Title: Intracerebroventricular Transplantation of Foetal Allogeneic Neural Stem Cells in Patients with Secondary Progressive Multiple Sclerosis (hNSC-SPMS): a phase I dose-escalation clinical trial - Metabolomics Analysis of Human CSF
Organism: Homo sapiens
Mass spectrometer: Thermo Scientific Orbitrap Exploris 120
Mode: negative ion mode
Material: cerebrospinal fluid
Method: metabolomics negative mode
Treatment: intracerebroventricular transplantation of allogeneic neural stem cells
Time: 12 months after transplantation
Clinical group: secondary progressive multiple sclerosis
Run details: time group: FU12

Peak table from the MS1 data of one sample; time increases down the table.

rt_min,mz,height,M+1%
2.68,281.0702,6.6e5,-
2.68,297.1531,5.4e5,21
2.68,593.1769,5.3e5,39
2.68,127.0013,5.0e5,-
2.68,283.2643,5.0e5,-
2.68,315.0930,4.8e5,-
2.68,116.9724,4.8e5,-
2.68,375.1139,4.6e5,-
2.68,785.0535,4.4e5,-
2.68,844.6073,4.1e5,-
2.68,143.9915,3.1e5,-
2.68,275.0544,3.0e5,-
2.68,128.0353,2.8e5,-
2.68,317.0369,2.6e5,-
2.68,149.0609,2.5e5,-
2.68,793.5789,2.4e5,-
2.68,469.2830,2.2e5,-
2.68,787.0513,2.2e5,-
2.68,101.0244,2.2e5,-
2.68,240.0772,2.0e5,-
2.68,408.9977,1.9e5,-
2.68,161.9136,1.9e5,-
2.68,281.2486,1.8e5,-
2.68,750.0764,1.7e5,-
2.68,119.9470,1.7e5,-
2.68,136.9912,1.7e5,-
2.68,285.0832,1.7e5,-
2.68,749.0766,1.7e5,-
2.68,171.1390,1.6e5,-
2.68,157.1234,1.5e5,-
2.68,830.5916,1.3e5,-
2.68,469.2925,1.3e5,-
2.68,383.1565,1.3e5,-
2.68,449.0977,1.3e5,-
2.68,156.9123,1.3e5,-
2.68,179.0349,1.2e5,-
2.68,201.9574,1.2e5,-
2.68,172.9579,1.1e5,-
2.68,391.0730,1.1e5,-
2.68,505.0515,1.1e5,-
2.68,92.9280,1.1e5,-
2.68,408.2686,1.0e5,-
2.68,579.0702,9.8e4,-
2.68,613.5596,9.1e4,-
2.68,594.3753,9.0e4,-
2.68,509.2613,8.9e4,-
2.68,215.0327,8.8e4,-
2.68,117.0194,8.6e4,-
2.68,527.2535,6.9e4,-
2.68,83.0251,6.8e4,-
2.69,221.1215,5.1e5,-
2.69,103.0401,3.4e5,-
2.69,94.9807,2.8e5,-
2.69,348.0749,2.4e5,-
2.69,129.0557,2.2e5,-
2.69,391.1254,1.9e5,-
2.69,557.4968,1.6e5,-
2.69,241.2173,1.6e5,-
2.69,180.0336,1.6e5,-
2.69,179.0562,1.6e5,-
2.69,112.9993,1.5e5,-
2.69,160.9374,1.2e5,-
2.69,143.0714,1.1e5,-
2.69,187.0976,1.0e5,-
2.69,112.0153,6.9e4,-
2.69,367.2700,8.7e4,-
2.69,884.1121,8.5e4,-
2.69,467.2322,8.2e4,-
2.70,821.1165,1.0e6,70
2.70,431.0872,8.1e5,20
2.70,857.0929,7.9e5,66
2.70,463.0590,4.4e5,-
2.70,431.0327,3.1e5,-
2.70,587.1061,2.4e5,-
2.70,449.0433,1.9e5,-
2.70,297.2435,1.4e5,-
2.70,647.1094,1.4e5,-
2.70,341.1739,1.2e5,-
2.70,885.1124,9.1e4,-
2.70,300.0256,9.9e5,-
2.70,372.0647,8.7e5,-
2.70,373.0627,6.2e5,-
2.70,389.0764,5.6e5,-
2.70,524.1116,2.4e5,38
2.70,589.0857,1.6e5,-
2.71,167.0201,1.7e5,-
2.71,224.8036,7.3e4,-
2.71,126.9050,5.2e5,-
2.71,595.1015,2.1e5,-
2.71,597.0809,2.0e5,57
2.71,309.1743,1.5e5,-
2.71,656.0690,9.9e4,-
2.71,261.9846,8.0e4,-
2.71,372.2940,7.8e4,-
2.71,657.0671,7.7e4,-
2.71,611.1509,7.0e4,-
2.72,789.0352,7.7e5,75
2.72,523.0793,2.4e5,-
2.72,649.0885,1.4e5,-
2.72,581.0495,1.2e5,-
2.72,804.5757,9.3e4,-
2.72,648.1111,7.4e4,-
2.72,645.1303,3.4e5,-
2.72,217.8539,1.2e5,-
2.72,818.1789,7.6e4,-
2.73,896.1839,1.3e6,76
2.73,951.1245,4.5e5,88
2.73,647.1275,2.4e5,-
2.73,522.1002,1.4e5,-
2.73,225.0077,1.3e5,-
2.73,145.0268,6.9e4,-
2.73,361.2595,3.4e5,-
2.73,463.3278,3.4e5,33
2.73,351.2307,2.9e5,-
2.73,646.1311,1.8e5,-
2.73,449.3118,1.4e5,-
2.73,353.2279,1.1e5,-
2.73,669.1750,9.3e4,-
2.73,720.1496,8.2e4,-
2.73,610.1542,7.7e4,-
2.73,171.1390,7.3e4,-
2.74,557.4972,8.1e5,44
2.74,309.2047,2.8e5,-
2.74,701.5945,2.7e5,54
2.74,323.1896,2.6e5,-
2.74,787.0508,2.5e5,-
2.74,785.0536,2.1e5,-
2.74,635.4743,2.0e5,51
2.74,439.2834,1.9e5,-
2.74,403.3065,1.1e5,-
2.74,167.0448,8.1e4,-
2.74,509.2610,8.0e4,-
2.74,686.1156,7.9e4,-
2.74,786.0538,1.7e5,-
2.74,160.9374,1.4e5,-
2.74,222.1249,6.9e4,-
2.75,881.0828,2.1e5,73
2.75,387.0972,1.8e5,-
2.75,609.1537,1.7e5,-
2.75,613.0755,1.5e5,-
2.75,66.0098,1.0e5,-
2.75,133.9918,8.3e4,-
2.75,317.1067,6.9e4,-
2.75,725.0872,3.7e5,44
2.75,301.0232,3.0e5,-
2.75,114.9493,1.4e5,-
2.75,648.1281,1.0e5,50
2.76,149.0096,1.3e6,-
2.76,520.1036,4.5e5,-
2.76,599.0603,3.0e5,42
2.76,797.1266,1.4e5,77
2.76,657.1020,8.6e4,-
2.76,505.0515,7.0e4,-
2.76,92.0216,2.0e5,-
2.76,579.1246,9.7e4,-
2.76,853.1341,6.8e4,-
2.77,633.0577,1.3e6,50
2.77,298.0464,6.6e5,-
2.77,243.0533,2.1e5,-
2.77,660.0766,2.0e5,53
2.77,74.9908,1.9e5,-
2.77,167.0201,1.7e5,-
2.77,564.0885,1.7e5,-
2.77,167.8367,1.0e5,-
2.77,169.8337,9.1e4,-
2.77,247.0438,8.8e4,-
2.77,877.2156,1.4e6,84
2.77,134.8947,1.2e6,-
2.77,519.1036,1.1e6,-
2.77,561.0529,7.2e5,-
2.77,136.8632,5.3e5,-
2.77,225.0620,4.5e5,-
2.77,603.0859,1.3e5,-
2.77,894.2309,1.2e5,-
2.77,321.0628,9.7e4,-
2.78,595.1018,8.7e5,45
2.78,302.9850,8.4e5,-
2.78,655.0503,7.2e5,42
2.78,451.0573,6.5e5,-
2.78,891.2310,3.1e5,-
2.78,892.2320,3.0e5,-
2.78,493.0694,2.4e5,-
2.78,168.9895,1.1e5,-
2.78,127.8973,9.7e4,-
2.78,446.0846,4.4e5,-
2.79,506.1187,7.9e5,-
2.79,550.1271,6.2e5,-
2.79,450.0436,4.4e5,-
2.79,377.0036,2.3e5,-
2.79,575.1089,1.1e6,46
2.79,683.1724,1.1e6,40
2.79,551.1482,8.4e5,-
2.79,579.0523,5.8e5,-
2.79,565.1637,5.3e5,-
2.79,905.2282,4.6e5,60
2.79,580.0528,4.3e5,56
2.79,603.1402,3.6e5,-
2.79,590.1588,3.3e5,-
2.80,449.0980,5.3e5,-
2.80,449.0434,1.0e6,-
2.80,582.1176,5.5e5,-
2.80,417.0711,2.9e5,-
2.80,135.8948,2.1e5,-
2.80,546.1321,1.9e5,-
2.81,445.0843,1.2e6,-
2.81,465.1185,9.5e5,-
2.81,466.1098,7.7e5,-
2.81,727.6100,4.5e5,-
2.81,676.0953,4.1e5,-
2.81,552.1480,3.1e5,-
2.82,894.2055,1.4e6,88
2.82,877.2157,9.7e5,-
2.82,878.2161,8.9e5,-
2.82,880.2136,4.0e5,-
2.82,301.0233,2.9e5,-
2.82,372.1195,2.4e5,-
2.82,149.0096,1.1e6,-
2.82,333.1381,2.1e5,-
2.82,891.2309,2.1e5,-
2.82,166.9937,1.9e5,-
2.82,593.3736,4.3e5,33
2.82,613.5413,4.2e5,-
2.82,473.3849,4.0e5,47
2.82,792.5762,2.4e5,-
2.82,520.3939,1.8e5,-
2.82,817.1571,1.5e5,-
2.82,227.2017,1.4e5,-
2.82,820.5627,1.4e5,-
2.83,429.1948,1.2e6,21
2.83,443.2420,9.4e5,27
2.83,255.2329,8.6e5,22
2.83,239.0773,6.5e5,-
2.83,731.0662,5.2e5,61
2.83,453.2710,4.7e5,-
2.83,236.0964,2.5e5,-
2.83,611.3838,2.4e5,-
2.83,701.5941,2.1e5,-
2.83,821.1166,1.9e5,-
2.83,833.3490,1.8e5,-
2.83,92.0216,1.8e5,-
2.83,557.4786,1.8e5,-
2.83,534.3545,1.7e5,-
2.83,636.1284,1.5e5,-
2.83,819.5952,1.5e5,-
2.83,101.0244,1.4e5,-
2.83,809.0442,1.4e5,-
2.83,611.3298,1.4e5,-
2.83,392.3095,1.3e5,-
2.83,387.0972,1.1e5,-
2.83,785.0537,6.7e5,55
2.83,609.5100,4.2e5,-
2.83,441.2631,2.8e5,-
2.83,749.0766,2.4e5,-
2.83,677.5494,2.3e5,44
2.83,923.3993,2.2e5,67
2.83,161.0456,2.0e5,-
2.83,589.3362,1.9e5,-
2.83,597.0999,1.7e5,-
2.83,149.0609,1.6e5,-
2.83,470.2609,1.5e5,-
2.83,103.0401,1.5e5,-
2.83,128.0353,1.4e5,-
2.83,812.0727,1.4e5,-
2.83,377.2900,1.1e5,-
2.83,955.1213,1.0e5,-
2.83,794.5477,1.0e5,-
2.83,227.0582,7.7e4,-
2.84,279.2330,8.3e5,-
2.84,248.0799,2.8e5,-
2.84,65.0145,2.7e5,-
2.84,417.3406,2.6e5,-
2.84,93.0207,1.6e5,-
2.84,638.1257,1.1e5,-
2.84,391.3060,6.7e5,-
2.84,367.2618,5.8e5,-
2.84,633.0934,4.3e5,-
2.84,587.3394,3.6e5,-
2.84,221.1215,2.5e5,-
2.84,423.0742,2.4e5,-
2.84,326.1878,2.2e5,-
2.84,536.3809,1.5e5,-
2.84,893.2305,1.1e5,-
2.84,277.1844,1.0e5,-
2.85,595.1025,3.7e5,46
2.85,613.0758,3.3e5,-
2.85,857.0929,3.3e5,83
2.85,663.1049,2.7e5,-
2.85,419.1517,1.7e5,-
2.85,417.3220,1.7e5,-
2.85,797.1265,1.6e5,-
2.85,169.8339,1.3e5,-
2.85,136.8631,4.6e5,-
2.86,241.2173,1.2e6,-
2.86,339.1999,6.4e5,-
2.86,571.5128,5.8e5,-
2.86,275.0544,5.6e5,-
2.86,155.0018,3.5e5,-
2.86,431.0327,3.0e5,-
2.86,201.9573,2.1e5,-
2.86,74.9908,1.3e6,-
2.86,315.0581,1.3e6,-
2.86,74.9901,4.8e5,-
2.86,323.2204,4.1e5,-
2.86,93.0014,3.6e5,-
2.86,805.1041,3.5e5,-
2.86,584.0787,3.4e5,-
2.87,567.0883,1.4e6,40
2.87,317.0724,1.3e6,-
2.87,241.0392,1.1e6,-
2.87,225.0619,9.9e5,-
2.87,285.0653,7.1e5,-
2.87,300.0259,6.9e5,-
2.87,227.0220,6.4e5,-
2.87,433.0663,5.8e5,-
2.87,359.0840,5.2e5,-
2.87,321.0627,4.7e5,-
2.87,99.9258,4.1e5,-
2.87,597.0809,3.8e5,59
2.87,127.0013,3.8e5,-
2.87,173.0251,3.2e5,-
2.87,715.6094,2.9e5,-
2.87,316.0575,2.9e5,-
2.87,156.9446,2.8e5,-
2.87,179.0350,1.7e5,-
2.87,299.0988,5.8e5,-
2.87,300.0435,5.1e5,-
2.87,818.5919,4.4e5,-
2.87,301.0234,4.1e5,-
2.87,277.0514,2.7e5,-
2.87,125.9003,2.6e5,-
2.87,703.3406,8.8e5,-
2.87,932.1313,4.0e5,-
2.87,366.2682,3.2e5,-
2.87,723.1080,2.4e5,-
2.87,561.0565,2.3e5,-
2.88,504.1216,1.1e6,40
2.88,671.1544,1.1e6,-
2.88,611.1330,6.5e5,-
2.88,551.1479,6.2e5,-
2.88,136.8631,5.4e5,-
2.88,930.1329,5.2e5,-
2.88,612.1331,4.7e5,-
2.88,126.9050,5.9e5,-
2.88,725.1060,3.3e5,-
2.88,135.8948,2.1e5,-
2.89,136.8917,7.8e5,-
2.89,931.1310,6.3e5,-
2.89,376.2971,5.1e5,-
2.89,929.1328,5.1e5,-
2.89,445.2396,3.7e5,-
2.89,792.5755,3.5e5,-
2.89,677.5500,2.8e5,-
2.89,803.1059,4.8e5,69
2.89,732.0669,2.8e5,-
2.89,166.9937,2.0e5,-
2.90,89.0244,5.0e5,-
2.90,468.2896,4.6e5,-
2.90,103.0401,2.5e5,-
2.90,161.0455,2.2e5,-
2.90,449.2945,2.2e5,-
2.90,125.8999,1.6e5,-
2.90,479.3378,1.4e5,-
2.90,163.0398,1.3e5,-
2.90,519.3908,5.1e5,-
2.90,369.2501,4.8e5,-
2.90,427.2001,3.2e5,-
2.90,149.0608,1.7e5,-
2.90,785.6694,1.6e5,-
2.90,129.0557,1.6e5,-
2.90,450.2611,1.6e5,-
2.90,405.2859,1.2e5,-
2.90,877.2151,1.1e5,-
2.90,74.9908,1.0e5,-
2.90,269.2487,9.1e4,-
2.91,473.3850,1.1e6,28
2.91,701.5213,8.9e5,44
2.91,533.3519,7.9e5,36
2.91,585.5104,5.1e5,40
2.91,407.2657,4.9e5,27
2.91,628.5239,4.1e5,-
2.91,617.4822,3.2e5,-
2.91,953.1226,2.5e5,-
2.91,433.3326,2.3e5,-
2.91,551.3626,1.7e5,-
2.91,594.3755,1.3e5,-
2.91,627.5207,6.1e5,-
2.91,253.2173,5.3e5,18
2.91,803.6623,4.3e5,56
2.91,845.6160,3.6e5,60
2.91,583.4942,3.4e5,34
2.91,701.5028,3.2e5,-
2.91,641.5725,1.6e5,-
2.91,677.4492,1.3e5,-
2.91,257.1758,1.0e5,-
2.91,112.9864,1.1e6,-
2.91,534.4093,9.3e5,15
2.91,283.2643,6.3e5,30
2.91,449.2577,5.7e5,-
2.91,613.5414,4.5e5,39
2.91,701.5943,3.3e5,55
